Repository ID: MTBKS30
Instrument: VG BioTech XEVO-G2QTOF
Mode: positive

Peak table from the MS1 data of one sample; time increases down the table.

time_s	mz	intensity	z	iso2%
695	233.073	1.2e2	-	-
696	700.557	5.0e2	1	-
696	171.147	3.8e2	-	-
696	502.345	3.8e2	-	-
696	513.307	2.9e2	-	-
696	202.181	2.0e2	-	-
696	645.249	1.7e2	-	-
696	545.863	1.4e2	-	-
696	632.112	1.3e2	-	-
696	102.073	1.1e2	-	-
697	788.615	5.1e2	1	-
697	354.409	4.8e2	-	-
697	568.484	4.1e2	-	-
697	480.422	2.7e2	-	-
697	464.432	2.3e2	-	-
697	231.098	1.7e2	-	-
697	419.375	1.6e2	-	-
697	525.222	1.4e2	-	-
698	468.273	2.8e2	1	-
698	833.659	1.2e2	-	-
698	333.162	1.2e2	-	-
699	855.554	4.3e2	-	-
699	512.813	2.4e2	-	-
699	399.188	2.1e2	-	-
699	170.098	1.2e2	-	-
700	491.293	2.8e2	-	-
701	254.155	2.8e2	-	-
701	275.123	2.3e2	-	-
701	701.422	1.9e2	-	-
701	383.191	1.7e2	-	-
701	129.109	1.3e2	-	-
702	419.310	4.8e2	-	-
702	124.086	3.3e2	-	-
702	409.167	2.0e2	-	-
702	86.078	1.3e2	-	-
702	459.311	1.2e2	-	-
703	367.187	4.8e2	-	-
703	457.265	4.7e2	-	-
703	589.399	3.3e2	-	-
703	457.283	2.8e2	-	-
703	917.707	2.3e2	-	-
703	182.986	2.2e2	-	-
703	170.094	2.2e2	-	-
703	187.127	2.1e2	-	-
703	140.109	1.4e2	-	-
703	284.296	1.3e2	-	-
703	235.137	1.3e2	-	-
703	545.371	3.5e2	-	-
703	254.151	2.4e2	-	-
703	565.141	1.9e2	-	-
703	151.097	1.6e2	-	-
703	832.642	1.4e2	-	-
703	139.914	1.3e2	-	-
704	353.207	2.8e2	-	-
704	853.577	2.4e2	-	-
704	277.103	2.0e2	-	-
704	347.180	1.8e2	-	-
704	383.178	1.5e2	-	-
704	525.246	1.4e2	-	-
704	363.154	3.1e2	-	-
704	198.149	2.8e2	-	-
704	210.149	1.8e2	-	-
704	284.326	1.6e2	-	-
704	420.324	1.3e2	-	-
705	200.126	3.4e2	-	-
705	284.331	2.3e2	-	-
705	236.138	1.6e2	-	-
705	351.194	3.7e2	-	-
705	633.446	2.5e2	-	-
705	568.481	1.4e2	-	-
705	336.199	1.2e2	-	-
706	233.077	2.9e2	-	-
706	182.189	2.9e2	-	-
706	678.468	2.1e2	-	-
706	349.168	2.0e2	-	-
706	941.625	1.7e2	-	-
707	853.548	2.2e2	-	-
707	638.415	1.6e2	-	-
707	112.018	1.3e2	-	-
707	279.100	2.2e2	-	-
707	236.963	2.1e2	-	-
707	182.194	1.5e2	-	-
707	379.153	1.4e2	-	-
707	103.133	1.4e2	-	-
709	354.414	4.0e2	-	-
709	121.065	3.3e2	-	-
709	242.283	2.5e2	-	-
709	354.394	1.9e2	-	-
709	638.407	1.8e2	-	-
709	198.145	1.6e2	-	-
709	102.073	1.5e2	-	-
709	809.562	1.5e2	-	-
709	129.066	1.5e2	-	-
709	212.133	1.4e2	-	-
709	235.134	1.3e2	-	-
709	569.348	1.3e2	-	-
709	437.300	1.2e2	-	-
709	110.520	1.2e2	-	-
710	187.123	2.2e2	-	-
710	381.166	2.1e2	-	-
710	184.986	2.0e2	-	-
710	731.149	1.2e2	-	-
710	813.484	4.1e2	-	-
710	200.161	2.5e2	-	-
710	136.020	1.5e2	-	-
710	114.090	1.2e2	-	-
710	409.160	1.2e2	-	-
711	289.134	3.1e2	-	-
711	132.138	1.9e2	-	-
711	837.516	1.7e2	-	-
711	787.442	1.6e2	-	-
711	321.130	1.5e2	-	-
711	335.197	5.1e2	-	-
711	637.412	2.8e2	-	-
711	471.294	1.5e2	-	-
711	525.228	1.4e2	-	-
711	347.190	1.2e2	-	-
712	814.492	4.0e2	-	-
712	365.176	3.3e2	-	-
712	853.549	1.7e2	-	-
712	234.969	1.3e2	-	-
712	140.108	1.3e2	-	-
713	349.180	3.7e2	-	-
713	351.201	2.5e2	-	-
713	233.081	2.3e2	-	-
713	797.167	1.4e2	-	-
713	251.184	1.4e2	-	-
713	611.352	1.2e2	-	-
713	813.504	3.3e2	-	-
713	231.102	2.3e2	-	-
713	102.076	1.5e2	-	-
713	677.446	1.5e2	-	-
713	391.285	1.4e2	-	-
714	228.195	3.7e2	-	-
714	236.960	2.4e2	-	-
714	142.096	1.8e2	-	-
714	897.594	1.3e2	-	-
714	206.887	1.2e2	-	-
714	183.985	1.2e2	-	-
715	354.409	4.0e2	-	-
715	537.860	1.7e2	-	-
715	1014.686	1.5e2	-	-
717	548.328	4.5e2	2	-
717	515.854	3.9e2	-	-
717	399.188	2.5e2	-	-
717	493.845	2.5e2	-	-
717	504.803	2.1e2	-	-
717	1014.704	1.4e2	-	-
718	926.631	4.3e2	1	-
718	1013.663	3.1e2	-	-
718	482.297	2.2e2	2	-
718	570.347	1.6e2	2	-
718	1057.687	1.4e2	-	-
719	794.547	5.0e2	-	-
719	1013.682	4.0e2	-	-
719	772.606	2.3e2	1	-
719	882.630	1.8e2	-	-
719	589.407	1.4e2	-	-
719	1057.707	1.2e2	-	-
719	750.513	3.2e2	-	-
719	182.189	2.9e2	-	-
719	504.810	2.4e2	-	-
719	86.079	2.4e2	-	-
719	706.511	1.6e2	-	-
720	354.414	2.6e2	-	-
720	684.576	2.2e2	-	-
720	707.507	1.7e2	-	-
720	494.345	1.7e2	-	-
720	728.610	1.7e2	-	-
720	837.526	1.7e2	-	-
720	883.591	1.5e2	-	-
720	349.125	1.3e2	-	-
720	816.633	3.0e2	-	-
720	728.584	2.5e2	-	-
720	184.985	2.4e2	-	-
720	706.484	2.3e2	-	-
720	860.664	2.2e2	-	-
720	505.295	1.9e2	-	-
720	251.184	1.6e2	-	-
720	751.547	1.4e2	-	-
720	772.628	1.3e2	-	-
721	289.145	4.2e2	-	-
721	970.642	3.4e2	-	-
721	242.284	2.9e2	-	-
721	662.454	2.9e2	-	-
721	640.537	2.6e2	-	-
721	881.569	2.6e2	-	-
721	231.099	2.3e2	-	-
721	198.148	2.2e2	-	-
721	233.077	2.2e2	-	-
721	904.693	2.1e2	-	-
721	795.562	1.9e2	-	-
721	391.289	1.6e2	-	-
721	505.321	1.5e2	-	-
721	618.460	1.4e2	-	-
722	143.126	4.5e2	-	-
722	838.565	3.7e2	-	-
722	207.154	2.1e2	-	-
722	235.137	1.4e2	-	-
722	482.287	1.3e2	-	-
722	140.110	1.2e2	-	-
722	617.428	4.3e2	-	-
722	526.313	4.1e2	-	-
722	130.162	3.6e2	-	-
722	596.511	3.3e2	-	-
722	505.307	2.9e2	-	-
722	684.559	2.6e2	-	-
722	482.303	2.2e2	1	-
722	552.483	1.4e2	-	-
722	516.349	1.3e2	-	-
722	375.210	1.2e2	-	-
723	121.064	3.0e2	-	-
723	284.337	1.7e2	-	-
723	839.587	1.6e2	-	-
723	707.489	1.2e2	-	-
723	415.192	1.1e2	-	-
723	485.350	3.3e2	-	-
723	750.541	3.0e2	-	-
723	927.618	1.7e2	-	-
723	129.065	1.3e2	-	-
724	236.138	1.9e2	-	-
724	140.105	1.4e2	-	-
724	275.127	1.4e2	-	-
724	721.489	1.3e2	-	-
724	142.093	1.3e2	-	-
724	212.123	1.2e2	-	-
724	413.175	1.2e2	-	-
724	180.990	1.2e2	-	-
724	212.161	1.2e2	-	-
726	529.387	3.6e2	-	-
726	367.197	3.2e2	-	-
726	618.436	2.0e2	-	-
726	853.570	1.4e2	-	-
726	409.188	1.3e2	-	-
726	336.198	1.2e2	-	-
726	574.419	1.2e2	-	-
726	189.957	1.2e2	-	-
726	191.959	1.7e2	-	-
726	136.023	1.4e2	-	-
726	279.093	1.4e2	-	-
726	130.121	1.2e2	-	-
727	171.149	4.1e2	-	-
727	200.126	2.3e2	-	-
727	326.378	1.2e2	-	-
727	837.565	2.7e2	-	-
727	122.923	1.6e2	-	-
727	112.016	1.4e2	-	-
727	185.118	1.2e2	-	-
727	186.984	1.2e2	-	-
728	793.557	2.6e2	-	-
728	441.334	2.0e2	-	-
728	158.155	1.5e2	-	-
728	170.095	1.4e2	-	-
728	749.503	1.3e2	-	-
728	427.392	1.3e2	-	-
728	391.283	1.3e2	-	-
729	354.408	4.0e2	-	-
729	102.074	1.8e2	-	-
729	198.143	1.3e2	-	-
729	337.217	1.2e2	-	-
729	351.189	3.8e2	-	-
729	231.099	2.5e2	-	-
729	321.134	2.2e2	-	-
729	548.328	2.0e2	-	-
730	187.126	2.9e2	-	-
730	143.128	2.5e2	-	-
730	338.350	1.6e2	-	-
730	273.110	1.5e2	-	-
731	349.175	4.0e2	-	-
731	365.165	2.7e2	-	-
731	441.262	1.2e2	-	-
731	347.184	1.8e2	-	-
731	226.166	1.5e2	-	-
732	525.229	2.0e2	-	-
732	565.153	2.0e2	-	-
734	112.086	3.8e2	-	-
734	140.104	2.8e2	-	-
734	111.017	2.2e2	-	-
734	365.171	2.5e2	-	-
734	275.127	2.0e2	-	-
735	363.161	1.9e2	-	-
735	525.221	1.4e2	-	-
736	413.171	1.8e2	-	-
736	354.412	4.0e2	-	-
736	231.102	2.4e2	-	-
736	353.207	2.3e2	-	-
736	191.956	1.4e2	-	-
736	140.109	1.3e2	-	-
737	226.177	4.2e2	-	-
737	121.062	2.6e2	-	-
737	210.147	1.6e2	-	-
737	465.326	1.6e2	-	-
738	202.182	2.0e2	-	-
738	338.336	1.3e2	-	-
739	338.341	2.2e2	-	-
739	170.097	2.2e2	-	-
739	369.201	2.1e2	-	-
739	102.076	1.3e2	-	-
740	335.201	4.0e2	-	-
740	111.091	1.9e2	-	-
740	149.023	1.4e2	-	-
740	409.167	1.3e2	-	-
741	349.178	4.9e2	-	-
741	89.504	2.8e2	-	-
741	212.128	1.9e2	-	-
741	183.992	1.4e2	-	-
742	335.194	4.2e2	-	-
742	182.191	2.4e2	-	-
742	110.520	1.8e2	-	-
742	721.493	1.6e2	-	-
742	565.158	1.5e2	-	-
742	273.164	1.2e2	-	-
743	354.407	3.4e2	-	-
743	142.098	1.7e2	-	-
743	246.122	1.6e2	-	-
744	321.131	1.3e2	-	-
744	351.195	3.6e2	-	-
744	112.017	2.0e2	-	-
744	138.995	1.4e2	-	-
745	240.161	4.6e2	-	-
745	170.093	2.1e2	-	-
745	275.130	1.8e2	-	-
745	235.178	1.7e2	-	-
745	202.177	1.5e2	-	-
745	375.213	1.4e2	-	-
745	369.204	1.3e2	-	-
745	429.002	1.2e2	-	-
745	251.181	1.2e2	-	-
745	234.963	4.1e2	-	-
745	235.183	2.5e2	-	-
745	353.204	2.0e2	-	-
745	189.960	1.6e2	-	-
746	200.164	2.9e2	-	-
746	284.328	1.8e2	-	-
747	367.189	2.9e2	-	-
747	121.065	2.7e2	-	-
747	381.167	2.2e2	-	-
747	429.240	1.8e2	-	-
747	331.151	1.8e2	-	-
747	347.190	1.4e2	-	-
747	242.288	2.0e2	-	-
747	183.993	1.7e2	-	-
747	202.173	1.6e2	-	-
747	335.206	1.6e2	-	-
748	569.372	3.8e2	-	-
748	184.134	3.7e2	-	-
748	354.424	2.1e2	-	-
748	731.140	1.3e2	-	-
748	279.095	1.2e2	-	-
750	349.184	2.9e2	-	-
750	184.983	2.2e2	-	-
750	391.282	1.9e2	-	-
750	538.149	1.6e2	-	-
750	236.145	1.6e2	-	-
750	149.021	1.2e2	-	-
751	171.150	3.0e2	-	-
751	275.124	1.6e2	-	-
752	240.160	4.9e2	-	-
752	536.173	3.5e2	-	-
752	569.360	2.5e2	-	-
752	336.049	1.4e2	-	-
752	336.201	1.3e2	-	-
752	355.416	1.2e2	-	-
752	363.155	2.0e2	-	-
752	186.981	1.6e2	-	-
752	677.468	1.5e2	-	-
753	89.504	1.4e2	-	-
754	242.284	2.4e2	-	-
754	369.204	1.9e2	-	-
754	189.956	1.4e2	-	-
754	349.173	3.4e2	-	-
754	182.192	2.4e2	-	-
754	275.118	1.2e2	-	-
755	254.152	3.4e2	-	-
755	231.097	3.0e2	-	-
755	207.157	2.9e2	-	-
755	183.986	2.6e2	-	-
755	441.255	1.7e2	-	-
756	236.137	2.2e2	-	-
756	184.985	2.1e2	-	-
756	465.330	1.3e2	-	-
758	110.522	2.2e2	-	-
758	565.153	1.7e2	-	-
758	121.061	1.6e2	-	-
758	191.959	1.4e2	-	-
759	349.178	3.5e2	-	-
759	202.178	3.2e2	-	-
759	335.193	3.1e2	-	-
759	170.096	1.4e2	-	-
759	501.359	1.2e2	-	-
759	184.134	4.3e2	-	-
759	187.123	1.8e2	-	-
759	429.243	1.8e2	-	-
759	381.164	1.5e2	-	-
759	111.093	1.5e2	-	-
760	254.148	2.0e2	-	-
760	136.020	1.6e2	-	-
761	70.065	1.6e2	-	-
761	565.139	1.6e2	-	-
761	153.132	2.0e2	-	-
